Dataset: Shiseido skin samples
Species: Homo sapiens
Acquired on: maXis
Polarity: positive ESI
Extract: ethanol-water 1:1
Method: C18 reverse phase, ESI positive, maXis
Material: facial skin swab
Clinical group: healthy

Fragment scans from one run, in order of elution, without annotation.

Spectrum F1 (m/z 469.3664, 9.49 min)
-----
138.903   514
150.054   838
203.125   999
204.877   746
255.223   777
257.088   706
275.994   736
284.815   504
287.173   666
288.190   827
299.114   424
308.135   182
333.200   444
342.767   666
363.250   686
425.267   787
451.990   403
-----

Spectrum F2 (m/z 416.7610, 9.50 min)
-----
80.948   999
144.966   50
185.937   53
190.901   509
191.905   241
220.865   230
252.872   163
263.892   166
269.137   246
279.151   174
315.135   238
387.829   50
391.953   111
398.973   105
-----

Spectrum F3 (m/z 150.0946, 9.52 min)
-----
150.092   999
-----

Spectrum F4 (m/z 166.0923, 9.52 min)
-----
124.088   999
125.068   207
-----

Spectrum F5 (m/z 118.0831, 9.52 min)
-----
117.786   135
118.045   165
118.084   999
-----

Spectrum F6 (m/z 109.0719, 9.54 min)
-----
99.515   347
109.073   999
-----

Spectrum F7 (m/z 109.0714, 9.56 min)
-----
108.515   108
109.075   999
109.278   50
109.302   23
109.377   36
-----

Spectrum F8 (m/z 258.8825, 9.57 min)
-----
85.867   53
90.975   999
190.904   331
201.011   267
237.893   209
242.003   147
243.120   167
257.137   353
257.173   231
-----

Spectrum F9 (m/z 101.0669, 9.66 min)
-----
84.152   38
101.069   999
-----

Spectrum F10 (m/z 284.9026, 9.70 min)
-----
114.090   705
158.959   117
175.073   715
184.086   705
216.921   627
217.056   588
239.124   715
240.134   891
277.910   999
279.903   920
-----

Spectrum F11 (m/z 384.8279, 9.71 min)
-----
117.093   785
155.812   124
200.862   455
216.923   999
226.019   613
281.063   668
282.819   131
-----

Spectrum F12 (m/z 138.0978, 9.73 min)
-----
111.094   282
121.078   386
138.100   999
-----
